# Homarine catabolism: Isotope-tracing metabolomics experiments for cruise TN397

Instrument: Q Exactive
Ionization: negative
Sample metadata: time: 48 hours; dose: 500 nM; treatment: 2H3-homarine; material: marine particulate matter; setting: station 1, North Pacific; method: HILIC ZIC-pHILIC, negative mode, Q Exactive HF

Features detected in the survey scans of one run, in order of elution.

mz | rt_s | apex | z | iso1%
238.128 | 206 | 4.6e4 | - | -
473.283 | 206 | 4.2e4 | - | -
160.972 | 207 | 8.0e4 | - | -
206.046 | 207 | 5.1e4 | - | -
159.030 | 207 | 4.4e4 | - | -
154.061 | 207 | 4.0e4 | - | -
337.906 | 208 | 4.6e4 | - | -
284.268 | 209 | 1.4e5 | - | -
61.003 | 209 | 9.8e4 | - | -
151.051 | 209 | 4.9e4 | - | -
228.089 | 209 | 4.6e4 | - | -
100.003 | 209 | 4.3e4 | - | -
137.071 | 209 | 4.0e4 | - | -
110.975 | 210 | 2.7e5 | - | -
214.080 | 210 | 8.2e4 | - | -
61.004 | 210 | 7.9e4 | - | -
147.030 | 210 | 6.2e4 | - | -
100.984 | 211 | 1.6e5 | - | -
122.024 | 211 | 1.1e5 | - | -
169.051 | 211 | 6.3e4 | - | -
68.024 | 212 | 4.9e4 | - | -
87.008 | 213 | 2.2e5 | - | -
61.017 | 214 | 4.9e5 | - | -
248.766 | 214 | 6.5e4 | - | -
144.974 | 214 | 5.3e4 | - | -
105.982 | 214 | 5.1e4 | - | -
211.912 | 214 | 4.8e4 | - | -
116.034 | 214 | 4.2e4 | - | -
122.054 | 215 | 5.3e4 | - | -
311.169 | 215 | 4.8e4 | - | -
115.004 | 215 | 4.7e4 | - | -
172.070 | 215 | 4.2e4 | - | -
82.953 | 216 | 4.8e5 | - | -
84.950 | 216 | 1.8e5 | - | -
111.008 | 216 | 5.6e4 | - | -
135.038 | 217 | 4.2e4 | - | -
139.062 | 217 | 4.1e4 | - | -
72.992 | 219 | 6.7e4 | - | -
61.043 | 219 | 5.7e4 | - | -
117.928 | 219 | 4.6e4 | - | -
155.001 | 221 | 1.2e5 | - | -
132.039 | 221 | 5.3e4 | - | -
178.027 | 222 | 9.6e4 | - | -
158.934 | 222 | 5.6e4 | - | -
228.070 | 222 | 4.6e4 | - | -
357.062 | 223 | 6.3e4 | - | -
78.918 | 223 | 5.0e4 | - | -
114.935 | 223 | 1.1e5 | - | -
179.057 | 223 | 6.7e4 | - | -
79.956 | 223 | 6.2e4 | - | -
99.055 | 223 | 4.5e4 | - | -
169.051 | 224 | 6.9e4 | - | -
100.003 | 224 | 5.2e4 | - | -
131.043 | 224 | 5.0e4 | - | -
110.071 | 224 | 4.7e4 | - | -
103.039 | 225 | 2.2e5 | - | -
61.027 | 225 | 1.2e5 | - | -
96.984 | 225 | 6.3e4 | - | -
134.046 | 225 | 6.0e4 | - | -
112.014 | 225 | 5.3e4 | - | -
139.006 | 225 | 4.5e4 | - | -
226.937 | 225 | 3.9e4 | - | -
87.008 | 226 | 2.8e5 | - | -
97.028 | 226 | 4.4e4 | - | -
111.008 | 228 | 6.7e4 | - | -
117.020 | 229 | 1.4e5 | - | -
96.019 | 229 | 5.0e4 | - | -
137.071 | 229 | 4.9e4 | - | -
95.979 | 230 | 2.9e5 | - | -
214.081 | 230 | 8.9e4 | - | -
91.039 | 230 | 6.9e4 | - | -
157.011 | 230 | 5.6e4 | - | -
150.066 | 231 | 3.9e5 | - | -
116.024 | 231 | 2.4e5 | - | -
161.083 | 231 | 1.8e5 | - | -
202.073 | 231 | 1.6e5 | - | -
125.035 | 231 | 1.5e5 | - | -
190.073 | 231 | 1.5e5 | - | -
191.093 | 231 | 9.8e4 | - | -
142.040 | 231 | 7.3e4 | - | -
125.071 | 231 | 6.9e4 | - | -
82.960 | 231 | 6.4e4 | - | -
188.057 | 231 | 6.1e4 | - | -
68.024 | 231 | 6.0e4 | - | -
187.073 | 231 | 5.9e4 | - | -
149.054 | 231 | 5.2e4 | - | -
179.093 | 231 | 5.1e4 | - | -
200.057 | 231 | 4.9e4 | - | -
122.035 | 232 | 4.9e5 | - | -
108.039 | 232 | 1.2e5 | - | -
199.073 | 232 | 9.1e4 | - | -
112.051 | 232 | 8.8e4 | - | -
146.046 | 232 | 8.5e4 | - | -
143.035 | 232 | 7.9e4 | - | -
154.061 | 232 | 7.3e4 | - | -
176.082 | 232 | 6.8e4 | - | -
243.100 | 232 | 6.1e4 | - | -
172.957 | 233 | 7.4e4 | - | -
151.039 | 233 | 5.3e4 | - | -
115.039 | 233 | 3.8e5 | - | -
215.093 | 233 | 6.0e4 | - | -
207.066 | 235 | 3.1e5 | - | -
211.097 | 235 | 8.0e4 | - | -
163.076 | 235 | 5.7e4 | - | -
187.108 | 235 | 5.4e4 | - | -
117.928 | 237 | 4.8e4 | - | -
97.003 | 237 | 4.3e4 | - | -
222.970 | 237 | 4.1e4 | - | -
196.062 | 238 | 7.8e4 | - | -
238.128 | 238 | 5.3e4 | - | -
249.098 | 238 | 5.2e4 | - | -
95.975 | 240 | 6.4e4 | - | -
311.169 | 240 | 5.6e4 | - | -
147.030 | 240 | 5.6e4 | - | -
129.030 | 240 | 4.2e4 | - | -
199.170 | 240 | 4.0e4 | - | -
137.071 | 241 | 4.8e4 | - | -
84.044 | 242 | 8.5e4 | - | -
139.937 | 242 | 6.3e4 | - | -
61.002 | 243 | 2.1e5 | - | -
61.036 | 243 | 1.2e5 | - | -
101.023 | 243 | 8.0e4 | - | -
237.089 | 243 | 4.8e4 | - | -
129.018 | 244 | 2.6e5 | - | -
114.935 | 244 | 1.4e5 | - | -
216.909 | 244 | 6.7e4 | - | -
211.073 | 245 | 6.4e4 | - | -
228.089 | 245 | 5.8e4 | - | -
178.062 | 245 | 5.4e4 | - | -
137.054 | 245 | 5.1e4 | - | -
150.030 | 246 | 5.6e4 | - | -
213.074 | 247 | 9.9e4 | - | -
214.081 | 247 | 8.1e4 | - | -
194.927 | 247 | 6.5e4 | - | -
91.039 | 247 | 4.5e4 | - | -
61.027 | 250 | 1.2e5 | - | -
96.044 | 250 | 6.6e4 | - | -
146.046 | 250 | 6.2e4 | - | -
218.105 | 250 | 4.9e4 | - | -
116.933 | 250 | 4.9e4 | - | -
238.128 | 251 | 5.5e4 | - | -
194.905 | 251 | 4.5e4 | - | -
128.034 | 252 | 4.8e4 | - | -
112.014 | 252 | 4.5e4 | - | -
97.040 | 253 | 3.6e5 | - | -
156.056 | 253 | 1.1e5 | - | -
80.024 | 253 | 1.0e5 | - | -
94.040 | 253 | 1.0e5 | - | -
117.020 | 253 | 9.2e4 | - | -
140.046 | 253 | 9.1e4 | - | -
203.093 | 253 | 7.7e4 | - | -
139.050 | 254 | 7.8e4 | - | -
68.024 | 254 | 7.0e4 | - | -
200.058 | 254 | 6.6e4 | - | -
119.043 | 254 | 5.6e4 | - | -
149.054 | 254 | 5.1e4 | - | -
206.046 | 254 | 5.0e4 | - | -
134.054 | 254 | 4.6e4 | - | -
119.048 | 254 | 4.6e4 | - | -
214.081 | 254 | 1.1e5 | - | -
152.082 | 254 | 4.9e4 | - | -
78.918 | 255 | 4.5e4 | - | -
61.115 | 256 | 2.9e5 | - | -
122.054 | 256 | 4.4e4 | - | -
311.169 | 257 | 5.7e4 | - | -
248.766 | 257 | 4.8e4 | - | -
79.029 | 258 | 1.0e5 | - | -
94.004 | 258 | 5.9e4 | - | -
227.105 | 258 | 5.5e4 | - | -
189.089 | 258 | 5.4e4 | - | -
137.071 | 258 | 5.4e4 | - | -
132.019 | 258 | 4.6e4 | - | -
93.020 | 258 | 4.6e4 | - | -
132.039 | 258 | 4.2e4 | - | -
122.035 | 259 | 4.4e5 | - | -
76.987 | 259 | 3.6e5 | - | -
104.024 | 259 | 1.6e5 | - | -
185.083 | 259 | 1.3e5 | - | -
174.078 | 259 | 1.3e5 | - | -
164.082 | 259 | 1.1e5 | - | -
109.051 | 259 | 1.1e5 | - | -
93.045 | 259 | 9.5e4 | - | -
115.050 | 259 | 8.9e4 | - | -
112.039 | 259 | 7.2e4 | - | -
176.057 | 259 | 7.1e4 | - | -
82.960 | 259 | 6.6e4 | - | -
96.019 | 259 | 6.5e4 | - | -
100.003 | 259 | 5.6e4 | - | -
221.154 | 259 | 5.0e4 | - | -
216.909 | 259 | 4.2e4 | - | -
119.035 | 260 | 7.7e4 | - | -
228.089 | 260 | 6.4e4 | - | -
218.105 | 260 | 5.5e4 | - | -
205.072 | 260 | 5.4e4 | - | -
87.019 | 260 | 5.2e4 | - | -
146.035 | 261 | 1.3e5 | - | -
201.078 | 261 | 9.5e4 | - | -
196.062 | 261 | 9.2e4 | - | -
235.954 | 261 | 4.3e4 | - | -
213.089 | 262 | 1.1e5 | - | -
61.037 | 262 | 1.0e5 | - | -
147.030 | 262 | 7.2e4 | - | -
158.054 | 262 | 7.0e4 | - | -
79.956 | 262 | 6.1e4 | - | -
124.059 | 262 | 5.7e4 | - | -
249.098 | 262 | 4.7e4 | - | -
98.966 | 263 | 1.7e5 | - | -
316.739 | 263 | 4.8e4 | - | -
91.039 | 264 | 6.4e4 | - | -
110.071 | 264 | 6.1e4 | - | -
116.933 | 264 | 5.2e4 | - | -
61.027 | 265 | 1.2e5 | - | -
336.328 | 266 | 9.2e4 | - | -
134.894 | 266 | 6.1e4 | - | -
273.077 | 267 | 5.9e4 | - | -
211.074 | 267 | 5.0e4 | - | -
122.035 | 268 | 4.3e5 | - | -
123.067 | 268 | 1.9e5 | - | -
213.089 | 268 | 1.5e5 | - | -
151.062 | 268 | 1.2e5 | - | -
210.078 | 268 | 1.0e5 | - | -
152.046 | 268 | 9.0e4 | - | -
187.073 | 268 | 9.0e4 | - | -
181.937 | 268 | 7.5e4 | - | -
149.082 | 268 | 7.4e4 | - | -
228.089 | 268 | 7.3e4 | - | -
188.057 | 268 | 7.1e4 | - | -
176.082 | 268 | 5.7e4 | - | -
243.100 | 268 | 4.7e4 | - | -
62.984 | 269 | 1.9e5 | - | -
104.024 | 269 | 1.7e5 | - | -
80.011 | 269 | 1.0e5 | - | -
72.008 | 269 | 9.9e4 | - | -
117.091 | 269 | 7.0e4 | - | -
143.035 | 269 | 5.5e4 | - | -
178.062 | 269 | 5.2e4 | - | -
293.176 | 270 | 8.0e4 | - | -
209.949 | 270 | 6.9e4 | - | -
201.089 | 270 | 6.2e4 | - | -
139.937 | 270 | 5.4e4 | - | -
61.004 | 271 | 9.3e4 | - | -
124.004 | 271 | 4.9e4 | - | -
63.991 | 272 | 3.7e5 | - | -
61.961 | 273 | 1.3e5 | - | -
226.929 | 273 | 5.1e4 | - | -
146.965 | 274 | 1.9e5 | - | -
101.023 | 275 | 7.0e4 | - | -
235.953 | 275 | 4.7e4 | - | -
73.028 | 275 | 3.8e5 | - | -
61.027 | 275 | 9.6e4 | - | -
61.001 | 276 | 4.1e5 | - | -
61.005 | 276 | 7.1e4 | - | -
157.011 | 276 | 6.7e4 | - | -
125.071 | 277 | 6.6e4 | - | -
131.043 | 277 | 4.6e4 | - | -
204.089 | 278 | 8.5e4 | - | -
101.035 | 278 | 6.5e4 | - | -
78.966 | 278 | 6.1e4 | - | -
199.073 | 279 | 8.7e4 | - | -
176.082 | 279 | 7.4e4 | - | -
72.016 | 279 | 7.4e4 | - | -
96.019 | 279 | 5.8e4 | - | -
143.035 | 280 | 8.7e4 | - | -
205.072 | 280 | 5.8e4 | - | -
93.020 | 281 | 6.8e4 | - | -
243.100 | 283 | 5.8e4 | - | -
227.105 | 283 | 5.5e4 | - | -
473.283 | 283 | 5.3e4 | - | -
159.030 | 283 | 4.1e4 | - | -
165.041 | 283 | 4.0e4 | - | -
214.080 | 284 | 1.0e5 | - | -
129.030 | 284 | 5.3e4 | - | -
97.003 | 284 | 4.6e4 | - | -
158.055 | 284 | 4.3e4 | - | -
111.008 | 284 | 4.2e4 | - | -
132.019 | 284 | 3.9e4 | - | -
61.037 | 285 | 1.1e5 | - | -
117.019 | 285 | 9.7e4 | - | -
114.935 | 285 | 9.7e4 | - | -
116.933 | 285 | 5.4e4 | - | -
84.019 | 286 | 1.6e5 | - | -
150.030 | 286 | 9.2e4 | - | -
126.030 | 286 | 6.6e4 | - | -
137.071 | 286 | 6.3e4 | - | -
191.057 | 286 | 5.6e4 | - | -
129.055 | 286 | 5.3e4 | - | -
123.958 | 286 | 4.2e4 | - | -
84.008 | 286 | 2.1e5 | - | -
115.050 | 286 | 1.1e5 | - | -
336.328 | 286 | 6.4e4 | - | -
134.894 | 286 | 4.7e4 | - | -
311.169 | 286 | 4.3e4 | - | -
115.014 | 288 | 4.1e4 | - | -
78.966 | 288 | 4.0e4 | - | -
76.987 | 289 | 4.7e5 | - | -
134.071 | 289 | 2.5e5 | - | -
104.024 | 289 | 1.7e5 | - | -
73.016 | 289 | 1.3e5 | - | -
80.024 | 289 | 7.7e4 | - | -
149.054 | 289 | 7.4e4 | - | -
83.043 | 289 | 6.5e4 | - | -
94.003 | 289 | 6.0e4 | - | -
160.070 | 289 | 5.0e4 | - | -
141.066 | 289 | 4.0e4 | - | -
221.155 | 290 | 4.4e4 | - | -
61.998 | 292 | 1.5e5 | - | -
146.054 | 292 | 8.3e4 | - | -
147.030 | 292 | 6.6e4 | - | -
189.089 | 292 | 4.6e4 | - | -
201.089 | 293 | 6.7e4 | - | -
238.128 | 293 | 5.8e4 | - | -
128.034 | 294 | 5.0e4 | - | -
213.089 | 295 | 1.3e5 | - | -
228.089 | 295 | 7.4e4 | - | -
117.045 | 295 | 7.1e4 | - | -
112.039 | 295 | 6.2e4 | - | -
176.057 | 295 | 5.3e4 | - | -
154.947 | 296 | 5.1e4 | - | -
82.960 | 296 | 7.4e4 | - | -
129.055 | 296 | 5.3e4 | - | -
147.056 | 296 | 5.1e4 | - | -
164.065 | 296 | 4.9e4 | - | -
76.987 | 297 | 2.9e5 | - | -
225.089 | 297 | 1.2e5 | - | -
211.074 | 297 | 6.9e4 | - | -
96.044 | 297 | 6.3e4 | - | -
131.043 | 297 | 5.1e4 | - | -
114.055 | 297 | 4.8e4 | - | -
77.968 | 297 | 4.6e4 | - | -
114.935 | 298 | 8.6e4 | - | -
194.906 | 299 | 5.7e4 | - | -
226.921 | 299 | 4.8e4 | - | -
164.071 | 300 | 2.1e5 | - | -
176.094 | 300 | 5.2e4 | - | -
98.966 | 302 | 1.5e5 | - | -
101.023 | 302 | 6.4e4 | - | -
134.046 | 303 | 4.2e5 | - | -
117.928 | 303 | 5.0e4 | - | -
154.061 | 304 | 4.5e4 | - | -
68.024 | 305 | 8.2e4 | - | -
147.030 | 305 | 6.1e4 | - | -
144.056 | 306 | 2.2e5 | - | -
117.020 | 306 | 8.7e4 | - | -
84.044 | 306 | 8.3e4 | - | -
94.004 | 306 | 5.7e4 | - | -
159.030 | 306 | 5.4e4 | - | -
193.073 | 306 | 4.9e4 | - | -
113.023 | 306 | 4.9e4 | - | -
178.073 | 306 | 4.6e4 | - | -
237.089 | 306 | 4.2e4 | - | -
83.035 | 307 | 5.2e4 | - | -
149.054 | 307 | 5.2e4 | - | -
80.916 | 307 | 7.0e4 | - | -
99.055 | 307 | 4.9e4 | - | -
171.138 | 308 | 7.1e4 | - | -
179.057 | 308 | 5.1e4 | - | -
61.037 | 309 | 1.2e5 | - | -
172.121 | 309 | 6.4e4 | - | -
83.043 | 309 | 5.0e4 | - | -
78.966 | 309 | 4.5e4 | - | -
137.940 | 310 | 3.1e5 | - | -
129.055 | 310 | 5.5e4 | - | -
239.113 | 310 | 4.8e4 | - | -
116.933 | 311 | 5.7e4 | - | -
117.045 | 313 | 8.6e4 | - | -
137.071 | 313 | 5.6e4 | - | -
213.089 | 314 | 1.3e5 | - | -
164.046 | 314 | 6.8e4 | - | -
151.051 | 314 | 5.8e4 | - | -
227.105 | 314 | 5.5e4 | - | -
308.048 | 314 | 5.5e4 | - | -
200.057 | 314 | 4.9e4 | - | -
95.979 | 315 | 4.4e5 | - | -
238.128 | 315 | 6.6e4 | - | -
109.941 | 315 | 5.2e4 | - | -
194.906 | 315 | 4.6e4 | - | -
124.003 | 316 | 4.4e4 | - | -
221.155 | 317 | 6.4e4 | - | -
154.947 | 317 | 4.8e4 | - | -
74.990 | 317 | 6.2e4 | - | -
119.048 | 317 | 4.7e4 | - | -
150.030 | 318 | 6.5e4 | - | -
293.176 | 318 | 6.0e4 | - | -
159.030 | 318 | 4.4e4 | - | -
98.966 | 319 | 1.5e5 | - | -
199.170 | 319 | 5.0e4 | - | -
93.000 | 320 | 4.7e5 | - | -
100.003 | 320 | 6.4e4 | - | -
61.027 | 321 | 1.0e5 | - | -
196.062 | 322 | 9.6e4 | - | -
155.035 | 322 | 9.2e4 | - | -
214.081 | 322 | 8.9e4 | - | -
134.054 | 322 | 6.1e4 | - | -
129.055 | 322 | 5.1e4 | - | -
115.005 | 322 | 4.5e4 | - | -
78.918 | 322 | 4.4e4 | - | -
201.078 | 323 | 1.1e5 | - | -
96.019 | 323 | 5.0e4 | - | -
164.065 | 325 | 4.3e4 | - | -
207.066 | 327 | 6.5e4 | - | -
